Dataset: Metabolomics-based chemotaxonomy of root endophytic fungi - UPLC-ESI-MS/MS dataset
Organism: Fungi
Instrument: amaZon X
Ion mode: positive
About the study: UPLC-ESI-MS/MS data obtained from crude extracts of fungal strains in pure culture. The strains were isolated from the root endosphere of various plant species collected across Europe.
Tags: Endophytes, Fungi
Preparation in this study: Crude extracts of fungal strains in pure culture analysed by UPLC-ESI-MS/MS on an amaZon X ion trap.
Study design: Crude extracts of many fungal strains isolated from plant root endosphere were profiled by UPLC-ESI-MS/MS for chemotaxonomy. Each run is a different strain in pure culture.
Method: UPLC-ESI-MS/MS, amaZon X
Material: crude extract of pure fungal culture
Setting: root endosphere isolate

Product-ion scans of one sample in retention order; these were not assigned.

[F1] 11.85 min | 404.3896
peak_mz <- c(142.0303, 239.1579, 241.2379, 242.2110, 259.1687, 330.1764, 337.0979, 354.1886, 355.2589, 368.2004, 369.2369, 372.2132, 386.1949, 387.2372)
height <- c(6, 10, 12, 5, 34, 19, 10, 46, 5, 11, 6, 10, 100, 21)

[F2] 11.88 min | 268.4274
peak_mz <- c(109.0904, 121.1344, 128.1624, 135.0791, 137.1485, 149.1494, 151.1020, 163.1272, 177.1598, 210.2116, 233.2012, 234.1994, 249.1687, 251.1842)
height <- c(10, 10, 7, 16, 7, 12, 9, 22, 13, 5, 100, 5, 7, 66)

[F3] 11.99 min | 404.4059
peak_mz <- c(239.1366, 241.1644, 259.1752, 283.2501, 326.2366, 330.1094, 337.1735, 354.1807, 355.1453, 358.2391, 368.2070, 372.2138, 386.2164, 387.1798)
height <- c(11, 12, 29, 38, 14, 12, 8, 96, 10, 7, 10, 38, 100, 12)

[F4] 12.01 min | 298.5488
peak_mz <- c(135.1389, 153.0840, 163.0790, 194.9017, 209.0217, 239.0530, 240.3034, 243.1569, 245.1537, 252.9907, 270.2663, 279.1768, 280.0869, 281.2660)
height <- c(22, 37, 31, 42, 23, 19, 19, 29, 20, 21, 32, 100, 56, 50)

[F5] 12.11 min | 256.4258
peak_mz <- c(100.0874, 107.0598, 116.1145, 124.8471, 135.1155, 144.1461, 149.0356, 163.1520, 167.1465, 186.1095, 199.9991, 200.2307, 219.2442, 220.0843)
height <- c(25, 32, 100, 29, 17, 33, 13, 18, 13, 33, 18, 48, 21, 16)

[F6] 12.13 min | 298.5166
peak_mz <- c(107.1154, 111.1237, 149.1753, 184.0218, 187.1689, 188.0524, 205.1465, 242.1157, 243.2012, 243.8967, 260.9914, 278.1680, 279.1096, 279.2281)
height <- c(55, 36, 36, 42, 29, 17, 18, 23, 26, 24, 18, 27, 100, 26)

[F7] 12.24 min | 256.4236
peak_mz <- c(111.0796, 121.0243, 123.0301, 129.0220, 130.0978, 158.1091, 172.1144, 185.1467, 186.1796, 200.2116, 214.2543, 219.1376, 228.0723, 238.1511)
height <- c(35, 32, 62, 27, 80, 49, 100, 24, 51, 77, 37, 44, 82, 30)

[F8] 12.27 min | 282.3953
peak_mz <- c(111.1400, 121.1431, 135.1482, 149.1258, 151.1783, 163.1484, 165.1337, 177.2087, 191.1704, 226.1308, 247.2265, 248.1790, 265.2054, 266.2417)
height <- c(8, 8, 13, 18, 8, 16, 6, 11, 7, 7, 100, 14, 77, 11)

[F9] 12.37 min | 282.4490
peak_mz <- c(109.0819, 111.0850, 121.0850, 123.1343, 135.1082, 149.1276, 163.1751, 177.1824, 191.0840, 198.1383, 247.1895, 248.2538, 265.2258, 266.2097)
height <- c(6, 7, 6, 7, 11, 17, 15, 7, 6, 7, 100, 9, 81, 11)

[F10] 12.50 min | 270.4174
peak_mz <- c(102.1202, 109.1468, 114.0528, 116.1478, 121.0450, 130.1084, 135.1133, 158.1185, 167.0089, 172.1330, 186.1258, 200.1608, 214.1417, 233.1608)
height <- c(100, 8, 8, 31, 8, 9, 14, 11, 8, 27, 24, 9, 33, 8)

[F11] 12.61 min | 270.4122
peak_mz <- c(102.1081, 116.1570, 123.1390, 130.1347, 144.1401, 158.0831, 172.1397, 173.0873, 177.1688, 200.2248, 212.0902, 214.0666, 228.2154, 233.1788)
height <- c(100, 54, 17, 20, 12, 36, 37, 13, 18, 33, 12, 17, 17, 19)

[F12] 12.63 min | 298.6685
peak_mz <- c(107.0521, 125.0707, 134.8656, 199.1649, 233.1279, 243.2154, 261.2274, 265.1323, 269.7149, 270.2975, 278.3184, 279.1537, 280.1923, 282.1737)
height <- c(40, 24, 35, 35, 25, 29, 27, 36, 51, 45, 93, 100, 45, 45)

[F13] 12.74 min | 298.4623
peak_mz <- c(123.0565, 128.1652, 135.1647, 149.1207, 156.0600, 163.1675, 191.1682, 212.1321, 254.2406, 261.2554, 262.1912, 278.1937, 279.2098, 280.2194)
height <- c(7, 7, 10, 6, 11, 8, 11, 21, 7, 75, 11, 10, 100, 20)

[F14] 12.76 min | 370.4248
peak_mz <- c(159.1318, 201.0899, 215.1050, 239.0880, 259.2243, 324.2116, 325.3729, 342.1413, 343.1248, 351.0462, 352.2686, 353.3872, 354.2822, 368.4273)
height <- c(13, 22, 21, 15, 14, 69, 28, 100, 15, 18, 68, 15, 21, 50)

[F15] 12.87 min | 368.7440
peak_mz <- c(205.9908, 213.1782, 215.0477, 223.0535, 242.1786, 324.1427, 336.2077, 342.1168, 347.6780, 349.2091, 350.3040, 351.0953, 351.7726, 352.2297)
height <- c(52, 55, 80, 100, 45, 52, 44, 49, 56, 50, 52, 71, 62, 74)

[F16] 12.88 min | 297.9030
peak_mz <- c(123.1433, 135.0868, 137.1711, 139.1437, 149.1293, 163.0872, 170.1461, 177.1860, 191.1315, 226.1738, 261.2333, 262.2477, 279.2267, 280.2685)
height <- c(5, 11, 6, 4, 15, 8, 5, 6, 5, 5, 92, 24, 100, 14)

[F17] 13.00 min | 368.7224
peak_mz <- c(168.0530, 187.0530, 201.0461, 221.0219, 239.1356, 241.2035, 299.2126, 319.0741, 320.1738, 324.2365, 325.1563, 336.2306, 351.0606, 351.2938)
height <- c(36, 24, 36, 39, 100, 32, 60, 28, 34, 91, 46, 86, 30, 29)

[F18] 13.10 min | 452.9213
peak_mz <- c(172.2125, 309.1264, 310.3598, 312.3632, 313.3410, 325.0769, 411.1524, 413.1298)
height <- c(8, 15, 15, 100, 21, 4, 6, 6)

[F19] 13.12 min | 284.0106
peak_mz <- c(111.1150, 135.1033, 137.0934, 149.1307, 165.1083, 172.1180, 184.0951, 186.1708, 200.1525, 228.2261, 247.1909, 248.1615, 265.1965, 266.1628)
height <- c(12, 12, 11, 16, 12, 10, 13, 18, 10, 12, 100, 16, 97, 11)

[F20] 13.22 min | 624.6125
peak_mz <- c(350.1454, 365.1734, 377.1924, 378.1539, 379.1552, 392.1494, 393.1693, 394.1771, 476.1927, 506.1550, 520.2542)
height <- c(5, 5, 13, 100, 28, 7, 38, 11, 7, 20, 6)

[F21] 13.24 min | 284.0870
peak_mz <- c(111.1183, 116.1318, 130.1407, 135.1262, 144.1410, 158.1434, 172.1342, 186.1885, 200.1656, 214.2113, 228.1933, 242.2325, 247.2070, 265.2096)
height <- c(21, 100, 50, 32, 39, 37, 45, 49, 70, 56, 52, 27, 51, 49)

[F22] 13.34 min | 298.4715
peak_mz <- c(102.0794, 134.1255, 184.0218, 197.1468, 200.2094, 210.0892, 223.0844, 225.0446, 240.0531, 253.2020, 271.0221, 279.0919, 279.3094, 280.1855)
height <- c(20, 21, 21, 62, 22, 19, 24, 20, 19, 23, 26, 100, 91, 23)

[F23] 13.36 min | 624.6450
peak_mz <- c(339.2102, 341.1378, 365.1206, 367.2039, 378.1660, 379.1123, 392.2388, 393.1888, 394.1933, 419.0922, 436.2283, 449.2096, 477.2093, 608.2876)
height <- c(6, 7, 10, 6, 100, 15, 10, 26, 11, 8, 6, 7, 16, 11)

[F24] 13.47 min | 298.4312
peak_mz <- c(135.1319, 140.1739, 159.0530, 169.8036, 177.2098, 186.2312, 209.1780, 238.8968, 239.9907, 254.0841, 261.1826, 270.3276, 279.1685, 280.2195)
height <- c(22, 9, 11, 22, 27, 21, 14, 13, 11, 12, 41, 17, 100, 10)

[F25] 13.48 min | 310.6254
peak_mz <- c(109.0746, 111.1375, 121.1036, 123.1100, 125.1167, 135.1090, 149.0888, 163.1166, 177.1402, 226.2532, 275.2227, 276.1724, 293.2753, 294.2383)
height <- c(9, 8, 9, 8, 8, 18, 15, 17, 15, 8, 95, 17, 100, 18)

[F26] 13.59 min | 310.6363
peak_mz <- c(109.0643, 111.0991, 135.1808, 149.1110, 153.1300, 163.1266, 179.1432, 205.1629, 212.1309, 219.1571, 240.3027, 254.1770, 275.2308, 293.2114)
height <- c(10, 14, 16, 23, 8, 32, 14, 14, 8, 10, 8, 7, 77, 100)

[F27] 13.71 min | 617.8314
peak_mz <- c(318.2023, 320.2898, 321.2653, 335.3032, 336.2273, 342.3097, 473.3224, 499.2818, 519.2612, 531.4913, 598.3516, 599.3479, 600.5669, 601.1569)
height <- c(59, 66, 50, 29, 99, 28, 28, 100, 30, 34, 49, 40, 28, 37)

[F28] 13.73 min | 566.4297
peak_mz <- c(266.9639, 298.3513, 327.1725, 341.2971, 342.2437, 357.0845, 387.1792, 387.7172, 388.2034, 473.1636, 549.3767, 551.0684, 551.3418, 551.5575)
height <- c(19, 21, 23, 77, 22, 19, 100, 55, 21, 25, 19, 32, 78, 23)

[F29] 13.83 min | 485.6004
peak_mz <- c(197.0428, 229.0140, 255.0975, 258.1467, 296.9596, 354.1779, 406.7095, 413.3046, 427.2727, 429.1625, 442.2360, 467.3043, 468.0882, 469.2169)
height <- c(63, 38, 31, 25, 30, 35, 45, 29, 32, 37, 30, 100, 33, 40)

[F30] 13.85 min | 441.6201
peak_mz <- c(177.1411, 196.9639, 227.1546, 233.0250, 235.1157, 287.1400, 299.3285, 385.3687, 400.0666, 404.1861, 422.3583, 423.2708, 424.3063, 425.2686)
height <- c(46, 72, 41, 86, 100, 67, 66, 40, 46, 59, 85, 81, 66, 65)

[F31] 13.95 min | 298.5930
peak_mz <- c(213.0215, 228.1465, 237.0596, 238.9280, 240.9280, 243.1166, 244.0842, 254.1785, 257.1156, 261.1472, 268.2401, 271.3024, 273.8658, 280.8496)
height <- c(18, 31, 17, 100, 57, 54, 49, 31, 19, 21, 49, 44, 31, 79)

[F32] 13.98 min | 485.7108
peak_mz <- c(227.1117, 228.9987, 305.0987, 311.3160, 315.0914, 329.1555, 359.1699, 429.4044, 438.8994, 441.3039, 466.3125, 467.2398, 468.3493, 469.3606)
height <- c(35, 100, 55, 28, 36, 35, 29, 45, 37, 51, 55, 68, 48, 72)

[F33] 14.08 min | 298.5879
peak_mz <- c(156.8651, 166.0529, 180.1157, 182.2094, 198.0844, 239.1469, 252.8651, 255.1780, 257.0399, 264.0530, 268.1781, 271.2267, 279.1134, 281.2131)
height <- c(35, 30, 48, 40, 66, 41, 27, 34, 50, 60, 29, 52, 100, 91)

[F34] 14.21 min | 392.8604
peak_mz <- c(113.1400, 149.0159, 150.0077, 166.9800, 167.9774, 259.8045, 260.0603, 260.9235, 279.0540, 279.9850, 281.1255)
height <- c(13, 100, 9, 29, 4, 7, 7, 7, 47, 6, 16)

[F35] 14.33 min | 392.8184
peak_mz <- c(113.1330, 149.0050, 149.9964, 166.9909, 260.1057, 260.7492, 268.1436, 279.0634, 280.0378, 281.0923)
height <- c(10, 100, 10, 24, 7, 9, 6, 60, 6, 9)

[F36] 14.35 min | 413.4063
peak_mz <- c(170.9539, 189.0605, 268.1136, 269.1193, 285.1456, 287.0974, 301.1027, 335.1414, 375.3125, 383.1566, 393.2899, 394.3055, 395.2481, 396.4055)
height <- c(14, 10, 21, 23, 11, 10, 100, 19, 13, 13, 98, 86, 13, 16)

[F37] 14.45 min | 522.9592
peak_mz <- c(185.1152, 241.2093, 268.3171, 270.2826, 283.0898, 294.9905, 298.3338, 299.3247, 323.2073, 338.2419, 350.2182, 461.2963, 482.1613)
height <- c(4, 5, 8, 93, 5, 6, 100, 25, 4, 6, 9, 4, 6)

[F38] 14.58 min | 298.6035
peak_mz <- c(110.1144, 126.1160, 139.1037, 150.1139, 236.9905, 261.2356, 280.3017, 288.8338)
height <- c(16, 26, 11, 15, 27, 8, 100, 25)

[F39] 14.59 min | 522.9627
peak_mz <- c(270.2628, 271.3387, 297.0295, 298.3354, 299.2864, 350.1085, 351.1551, 379.2350, 391.1603, 465.2910, 476.2202, 477.3050, 503.2432, 504.2424)
height <- c(71, 25, 11, 100, 13, 12, 12, 14, 12, 22, 14, 10, 12, 12)

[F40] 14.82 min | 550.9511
peak_mz <- c(298.3394, 299.3228, 433.2268, 531.6044, 533.1981, 535.3338)
height <- c(100, 21, 5, 7, 5, 26)

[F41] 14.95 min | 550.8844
peak_mz <- c(295.0516, 296.2635, 298.3308, 299.3153, 307.0457, 343.1577, 393.1677, 425.1123, 461.3552, 465.2570, 505.2907, 532.3259, 533.2404, 535.4210)
height <- c(6, 7, 100, 26, 5, 9, 14, 9, 5, 15, 6, 5, 6, 19)

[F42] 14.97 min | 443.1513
peak_mz <- c(230.0690, 231.0444, 232.0529)
height <- c(18, 100, 11)

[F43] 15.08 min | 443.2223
peak_mz <- c(173.0858, 215.1162, 230.1020, 231.0332, 247.1040, 261.0166, 301.3005, 311.3122, 315.1380, 326.2681, 399.3040, 424.3337, 427.1981, 441.3216)
height <- c(11, 12, 18, 100, 22, 22, 11, 11, 12, 11, 13, 22, 14, 13)

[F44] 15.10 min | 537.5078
peak_mz <- c(227.0708, 255.1421, 285.1306, 367.1014, 369.6900, 401.3542, 402.3073, 425.1956, 477.2648, 491.3597, 492.3588, 496.1083, 497.1742, 518.2946)
height <- c(29, 100, 25, 24, 31, 39, 28, 21, 29, 63, 23, 31, 55, 27)

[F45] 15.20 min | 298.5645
peak_mz <- c(186.2094, 242.8966, 251.2091, 268.1242, 269.1474, 282.3341, 283.1777)
height <- c(33, 100, 41, 32, 56, 44, 40)

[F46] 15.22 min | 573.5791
peak_mz <- c(217.0455, 218.0362, 379.2787, 380.2699)
height <- c(100, 11, 77, 10)

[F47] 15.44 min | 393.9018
peak_mz <- c(134.1288, 199.1024, 211.0956, 227.1558, 251.1103, 267.1586, 268.1356, 269.1353, 309.1793, 322.2272, 323.2059, 335.1973, 336.2153, 375.2968)
height <- c(10, 7, 10, 4, 6, 23, 100, 45, 5, 6, 8, 19, 5, 9)

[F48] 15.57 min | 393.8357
peak_mz <- c(134.0779, 199.0659, 211.1270, 213.1025, 251.1382, 267.1435, 268.1441, 269.1580, 270.1559, 291.1464, 309.1978, 335.1952, 375.1860, 377.2590)
height <- c(6, 13, 7, 5, 10, 21, 100, 35, 5, 6, 5, 10, 6, 5)

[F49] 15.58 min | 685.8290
peak_mz <- c(429.1088, 429.8656, 455.2098, 499.2093, 504.9594, 513.2957, 515.2623, 581.2406, 609.8658, 611.3077, 640.0934, 681.4285, 683.1690, 683.3438)
height <- c(38, 36, 33, 36, 60, 35, 64, 100, 48, 41, 50, 37, 62, 48)

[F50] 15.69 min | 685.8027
peak_mz <- c(329.1005, 445.2507, 485.3625, 515.3604, 528.4074, 547.2715, 615.4059, 616.3817, 669.3030, 680.3892, 680.6976, 681.4741, 683.2935, 683.4821)
height <- c(36, 57, 43, 45, 37, 37, 42, 46, 61, 40, 37, 35, 100, 72)

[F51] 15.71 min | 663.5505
peak_mz <- c(495.2390, 496.2506, 551.2800, 552.2653, 607.3225, 608.2649)
height <- c(26, 15, 66, 40, 100, 20)

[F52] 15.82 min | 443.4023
peak_mz <- c(145.1084, 229.0442, 261.0795, 306.8472, 309.2670, 311.2510, 368.2644, 382.3303, 397.2073, 399.1816, 403.1024, 424.3840, 425.2832, 441.3198)
height <- c(58, 38, 100, 79, 39, 93, 69, 49, 43, 78, 45, 48, 80, 46)

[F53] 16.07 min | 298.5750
peak_mz <- c(160.9910, 166.9905, 187.0526, 211.1155, 226.0845, 252.8482, 256.1475, 266.0219, 268.2720)
height <- c(99, 77, 52, 55, 41, 90, 100, 50, 76)

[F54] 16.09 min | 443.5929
peak_mz <- c(260.8250, 261.1307, 275.0664, 275.8433, 309.1824, 311.1741, 315.1462, 327.1411, 385.1084, 385.3047, 386.2956, 399.1872, 425.1842, 427.3506)
height <- c(37, 100, 47, 40, 42, 58, 35, 35, 56, 54, 45, 86, 71, 48)

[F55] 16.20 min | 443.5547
peak_mz <- c(203.1288, 241.2330, 255.1475, 261.0646, 275.7601, 306.7755, 308.7396, 385.2553, 386.2360, 396.3273, 399.2408, 424.2486, 425.2711, 427.2333)
height <- c(50, 45, 37, 100, 47, 84, 55, 53, 50, 38, 60, 42, 76, 49)

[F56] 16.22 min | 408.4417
peak_mz <- c(134.1314, 177.9664, 212.1512, 238.8783, 277.0520, 281.1314, 319.1469, 349.0714, 361.1696, 363.2096, 376.1823, 377.1473, 389.1994, 391.1971)
height <- c(10, 32, 13, 14, 12, 11, 14, 12, 9, 35, 100, 22, 12, 16)

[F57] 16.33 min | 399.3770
peak_mz <- c(142.9969, 216.9525, 296.2454, 299.0527, 311.2994, 314.8130, 323.3968, 329.9285, 341.1635, 353.2675, 362.1732, 379.2074, 380.2017, 397.3215)
height <- c(34, 21, 50, 71, 100, 20, 19, 30, 31, 19, 18, 23, 49, 26)

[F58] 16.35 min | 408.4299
peak_mz <- c(177.9993, 238.7754, 240.7834, 280.0735, 281.1205, 295.0797, 322.2643, 336.2571, 361.1867, 363.0228, 363.2803, 376.1616, 377.2635, 391.2156)
height <- c(61, 11, 16, 19, 14, 12, 16, 18, 12, 14, 33, 100, 29, 17)

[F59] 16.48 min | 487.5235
peak_mz <- c(251.0683, 264.1819, 305.1096, 315.0803, 367.3573, 420.0235, 420.9782, 428.2526, 429.2937, 442.4177, 468.3828, 469.3931, 471.2345, 485.3365)
height <- c(16, 29, 100, 16, 16, 31, 16, 16, 55, 17, 20, 16, 33, 46)

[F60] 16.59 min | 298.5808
peak_mz <- c(237.1467, 244.1456, 268.2162, 280.2111, 282.2714)
height <- c(24, 10, 93, 100, 16)
